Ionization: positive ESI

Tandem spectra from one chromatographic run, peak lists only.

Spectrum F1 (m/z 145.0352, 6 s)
56.9653 3
62.9295 2
71.0495 2
84.9599 100
85.9632 2
97.0077 4
98.0599 1
98.0965 1
99.0441 8
100.1122 3
102.9703 26
103.9557 1
118.9675 1
120.9809 12
121.9662 13
122.0193 51
127.0390 1
138.9913 1

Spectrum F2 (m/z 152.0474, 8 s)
58.0656 19
59.0734 33
70.9424 4
84.9601 7
92.9496 3
100.0242 9
101.0252 2
105.0033 3
107.0490 2
111.9684 14
113.9639 2
118.0352 3
125.9639 2
128.0191 16
129.0206 3
129.9790 7
146.0300 3
152.0474 100

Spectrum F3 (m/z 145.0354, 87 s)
56.9652 4
62.9295 2
78.9973 1
84.9598 100
85.9633 3
97.0078 4
98.0601 1
98.0965 1
99.0442 7
100.1121 2
102.9703 27
104.0087 1
120.9809 13
121.9663 9
122.0193 60
127.0394 2
135.0076 1
138.9915 1

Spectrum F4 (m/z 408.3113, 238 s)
81.0701 18
86.0964 16
105.0700 17
119.0858 27
121.1012 24
133.1011 10
135.1166 17
147.1172 21
159.1170 29
173.1331 17
211.1486 15
247.1694 19
337.2512 28
355.2636 100
362.2805 15
373.2736 72
390.3015 51
408.3164 96

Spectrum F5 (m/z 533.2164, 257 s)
81.0701 2
86.0968 2
121.1010 2
126.0220 7
142.9388 100
145.1015 2
157.1006 1
159.1173 2
173.1316 2
208.0644 2
209.1329 1
337.2523 5
413.2660 6
417.2394 14
435.2500 2
462.2686 13
480.2773 2
533.2150 8

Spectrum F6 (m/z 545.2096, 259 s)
54.9436 34
72.0813 70
84.0810 67
86.0968 73
109.1015 46
148.0759 58
162.1123 59
210.8002 46
221.9813 43
340.0421 47
411.2245 91
429.2318 86
527.1956 100
539.5527 54

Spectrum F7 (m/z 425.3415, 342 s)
81.0702 60
95.0856 100
105.0698 55
107.0858 68
109.1014 80
119.0856 58
121.1013 79
133.1014 79
147.1170 62
149.1327 55
159.1172 74
161.1328 85
177.1638 76
189.1639 83
201.1644 62
285.2421 54
367.3015 62
425.3382 60

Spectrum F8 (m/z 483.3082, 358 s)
81.0700 7
88.0390 5
184.0743 4
299.2570 17
483.3014 100

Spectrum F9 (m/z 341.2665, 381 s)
60.0449 13
61.9710 5
81.0699 8
90.9772 8
103.9710 8
111.1145 7
180.0987 7
292.1991 7
316.3086 7
341.2667 100

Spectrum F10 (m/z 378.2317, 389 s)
319.1944 44
320.1984 5
337.2050 100
338.2082 11
355.2162 74
356.2192 8
360.2213 2
378.2306 4

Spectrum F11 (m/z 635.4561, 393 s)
140.0688 1
243.0903 16
261.1006 8
319.1938 22
337.2050 100
338.2094 9
355.2161 68
356.2182 6
378.2319 6
438.3795 1
635.4574 4

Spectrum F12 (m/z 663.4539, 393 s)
70.0656 17
76.9713 3
229.1546 27
230.1584 8
343.2222 100
344.2255 6
487.1946 3
634.6374 4

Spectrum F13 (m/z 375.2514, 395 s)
68.0232 4
90.9767 11
93.0704 6
151.0754 11
196.1014 5
227.0760 5
375.2506 100

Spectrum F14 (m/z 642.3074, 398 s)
56.0605 4
75.0369 4
75.9798 5
95.0023 5
130.1728 6
148.0038 100
334.0051 7
343.2222 26
372.0743 5
452.7920 6
517.2919 23
551.9040 6
601.2038 6

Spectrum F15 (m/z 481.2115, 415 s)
55.9547 1
95.0857 2
104.0860 1
104.1069 1
107.0861 2
108.9847 1
123.0444 3
165.0918 2
197.9261 2
252.2155 2
341.3042 5
345.2384 100
346.2421 11

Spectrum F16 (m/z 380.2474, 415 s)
80.9481 6
123.0442 3
321.2102 42
322.2144 4
339.2212 100
340.2238 10
357.2318 54
358.2356 6
362.2381 4
375.2410 5
380.2479 3

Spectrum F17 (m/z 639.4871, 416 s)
321.2102 35
322.2130 4
339.2212 100
340.2244 9
357.2317 66
358.2348 6
362.2370 3
375.2426 6
380.2478 4
639.4888 11

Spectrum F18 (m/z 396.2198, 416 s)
57.0704 1
69.0703 3
71.0861 1
81.0701 3
83.0860 1
90.9482 1
113.0000 13
151.0208 1
169.0262 10
333.1512 5
335.1667 30
336.1830 4
337.1824 100
338.1851 12
353.1777 6
355.1936 65
356.1970 7
378.2080 7

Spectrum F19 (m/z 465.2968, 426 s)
68.9489 2
84.9464 3
220.9614 3
294.3149 14
424.1619 4
457.4073 4
465.2968 100

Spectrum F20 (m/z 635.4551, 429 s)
69.9040 7
76.1032 7
167.0418 6
188.0677 7
226.9533 7
259.1679 7
337.2039 49
355.2161 100
373.2269 11
406.2966 8
635.4561 14

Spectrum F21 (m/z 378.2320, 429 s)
80.9482 8
295.9352 2
337.2043 43
338.2079 4
343.2230 10
355.2162 100
356.2189 9
373.2260 11
378.2302 2

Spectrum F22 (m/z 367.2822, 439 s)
59.9779 2
80.8845 2
90.9768 12
141.8913 2
142.0953 2
149.9851 3
177.9086 3
182.7805 2
184.8893 3
218.0784 3
300.9317 2
367.2824 100

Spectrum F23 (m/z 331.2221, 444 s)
62.9821 46
81.0698 5
104.9923 5
108.9073 4
149.0598 16
308.9017 5
331.2226 100

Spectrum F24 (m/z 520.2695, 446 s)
69.0339 4
81.0335 2
83.0494 3
105.0700 100
106.0734 4
111.0444 4
119.0493 13
121.0651 4
129.0550 3
249.1121 11
317.2065 11
489.2301 1

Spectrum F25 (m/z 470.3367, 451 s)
70.0654 7
114.8814 1
117.0744 1
129.9877 1
172.0491 1
213.0891 4
301.2132 1
321.2764 50
322.2789 5
337.3729 1
407.3629 4
456.2726 4
470.3371 100

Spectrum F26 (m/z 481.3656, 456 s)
79.8777 5
86.0200 4
90.9770 6
255.9689 6
302.6959 6
313.9390 6
331.1953 12
481.3678 100

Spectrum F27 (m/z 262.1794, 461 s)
58.0657 26
59.0439 5
90.9768 63
189.0906 7
190.0976 7
262.1799 100

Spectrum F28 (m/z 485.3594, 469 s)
67.0552 4
140.1600 5
174.8450 5
182.0733 6
321.2763 26
349.2113 10
485.3587 100

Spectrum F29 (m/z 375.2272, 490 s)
53.9790 1
90.9768 18
138.0086 1
157.0239 1
158.9637 2
177.9584 1
198.0613 1
211.1164 1
375.2275 100

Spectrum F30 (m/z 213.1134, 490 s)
83.9535 3
88.0759 29
109.0182 4
144.9594 4
149.9407 7
213.1137 100

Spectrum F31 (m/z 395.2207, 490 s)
90.9768 13
116.9720 42
116.9848 22
131.0004 14
145.0155 21
158.9952 37
170.9947 13
173.0110 57
174.9903 69
177.0058 41
185.0108 23
187.0269 15
189.0057 79
203.0219 12
313.1667 34
331.1777 100
349.1882 67
367.1995 26

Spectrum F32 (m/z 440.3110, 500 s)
51.0045 2
90.9766 17
109.1131 2
117.1365 2
119.0080 46
119.0848 2
158.9644 4
171.8979 2
299.1950 3
373.2333 78
440.3117 100

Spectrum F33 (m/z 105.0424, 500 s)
58.0656 80
62.9296 6
64.0162 100
66.0253 6
105.0449 70

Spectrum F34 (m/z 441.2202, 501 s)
65.0597 2
81.0702 2
90.9768 9
109.1014 2
119.0081 59
135.1175 2
165.8396 2
184.8892 2
373.2328 100
374.2376 11
424.1140 2

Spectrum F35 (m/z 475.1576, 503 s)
90.9767 100
132.8833 5
251.0480 10
307.1078 11
363.1733 27
372.2456 6
398.9241 7

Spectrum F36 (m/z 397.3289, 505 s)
86.0967 55
132.1021 15
278.9811 6
397.3292 100

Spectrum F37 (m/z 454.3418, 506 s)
90.9767 4
172.0497 12
204.0642 2
239.2541 3
277.0433 2
290.2249 3
305.2802 5
454.3419 100

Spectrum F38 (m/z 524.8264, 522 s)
76.9488 4
86.9617 5
184.8892 100
252.8759 63
320.8635 45
384.8158 5
387.7177 5

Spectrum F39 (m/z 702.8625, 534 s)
90.9766 52
92.1105 7
158.9644 66
161.0678 5
182.1076 5
226.9518 100
362.9253 9
384.3293 6
653.2946 6

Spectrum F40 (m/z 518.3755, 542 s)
58.0745 3
85.0669 3
90.9770 4
182.9847 4
305.1296 28
361.1931 100
417.2556 40
418.2607 7
473.3173 42

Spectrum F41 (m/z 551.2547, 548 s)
60.0520 5
93.9023 6
104.9928 49
398.8022 7
415.2799 100
415.3801 6
416.2815 7

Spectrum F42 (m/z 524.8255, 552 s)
54.9583 6
184.8885 100
252.8762 47
256.1824 7
320.8647 36
335.0401 8
343.2271 7
498.2951 8

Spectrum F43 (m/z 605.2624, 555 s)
82.0811 3
90.9766 5
129.9880 13
134.0275 3
139.9355 3
226.9499 4
347.2178 3
401.3006 100
402.3032 11
419.2741 4
468.3109 3

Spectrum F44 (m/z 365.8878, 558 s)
52.9782 3
62.9822 19
90.9768 4
96.0545 4
127.8405 4
129.9877 100
180.8950 4
184.8888 23
217.1325 5
